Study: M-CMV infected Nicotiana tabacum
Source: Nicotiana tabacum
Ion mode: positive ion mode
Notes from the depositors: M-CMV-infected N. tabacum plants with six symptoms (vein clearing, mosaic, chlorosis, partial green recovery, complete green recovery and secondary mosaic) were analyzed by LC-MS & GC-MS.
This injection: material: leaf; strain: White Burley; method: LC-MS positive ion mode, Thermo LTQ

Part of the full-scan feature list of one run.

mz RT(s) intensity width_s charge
208.1 140 4.5e4 2 -
545.1 140 3.5e4 2 1
312.2 140 4.1e4 3 1
148.0 140 2.4e4 23 -
263.8 140 1.5e4 8 -
177.1 140 1.3e4 15 -
301.2 141 5.7e4 3 -
342.2 141 4.1e4 2 1
392.2 141 3.0e4 4 -
407.8 141 2.8e4 2 1
599.6 141 2.6e4 2 1
386.4 141 2.5e4 4 -
243.3 141 1.6e4 2 -
354.2 141 1.5e4 2 -
564.5 141 1.5e4 3 -
347.5 141 1.4e4 4 -
105.1 142 3.8e4 19 -
310.2 142 1.4e4 8 -
323.3 143 3.4e4 2 -
176.1 143 2.1e4 15 -
156.1 143 1.4e4 10 -
180.1 144 6.7e4 39 -
144.1 144 2.4e4 22 -
82.3 144 1.6e4 4 -
152.1 144 5.2e4 5 -
190.1 144 4.1e4 2 -
224.1 144 1.9e4 22 -
265.3 145 2.2e4 5 -
340.2 145 3.4e4 2 1
502.2 145 3.1e4 2 1
318.2 145 2.6e4 3 -
260.1 145 2.4e4 2 -
221.1 145 1.7e4 3 -
442.7 145 1.4e4 2 -
442.2 146 4.1e4 3 -
519.1 146 1.4e4 3 -
441.9 147 2.4e4 3 -
151.1 147 5.7e4 5 -
172.1 147 2.4e4 7 -
137.1 147 1.4e4 17 -
276.2 148 2.9e4 2 -
379.2 148 2.4e4 2 -
189.1 148 2.3e4 5 -
277.1 148 1.4e4 8 -
182.1 148 5.3e4 4 -
162.1 148 2.7e4 9 -
245.3 148 1.4e4 4 -
292.5 149 4.7e4 4 1
90.1 149 4.2e4 39 -
85.1 149 3.1e4 23 -
583.8 149 2.9e4 4 -
294.4 149 2.6e4 4 -
372.0 149 2.5e4 1 -
246.1 149 2.0e4 18 -
183.1 149 2.0e4 23 -
80.2 149 1.9e4 3 -
564.5 149 1.8e4 3 1
309.2 149 1.6e4 12 -
446.0 149 1.6e4 2 -
295.1 149 7.4e4 4 -
308.1 149 4.2e4 2 -
389.6 149 3.4e4 4 -
132.0 149 3.1e4 39 -
192.2 149 2.5e4 3 -
272.2 149 2.3e4 4 -
359.3 149 2.1e4 2 -
310.2 149 1.7e4 5 -
242.2 149 1.5e4 5 -
118.0 150 4.7e4 39 -
303.4 150 2.3e4 13 -
202.1 150 6.6e4 3 -
262.2 150 6.4e4 2 1
330.3 150 2.6e4 2 -
416.4 150 2.2e4 3 1
334.5 150 1.8e4 9 -
496.5 151 4.0e4 2 -
497.5 151 2.2e4 2 1
405.3 151 1.5e4 4 -
346.2 151 1.5e4 3 -
495.7 151 1.4e4 2 -
145.1 151 3.9e4 8 -
227.1 152 5.8e4 2 -
391.4 152 4.3e4 3 -
276.0 152 3.7e4 2 -
145.9 152 3.4e4 3 -
392.1 152 3.3e4 3 1
371.4 152 1.4e4 4 -
372.0 152 2.7e4 3 1
370.1 152 2.4e4 2 -
356.2 152 1.8e4 3 -
413.3 152 3.1e4 3 1
218.1 152 2.6e4 10 -
259.1 152 1.4e4 2 -
314.2 153 1.8e4 3 -
254.2 153 2.8e4 2 -
193.2 154 5.9e4 2 -
359.3 154 2.7e4 2 -
86.1 154 1.5e4 22 -
433.3 154 1.6e4 3 1
401.1 155 2.7e4 5 -
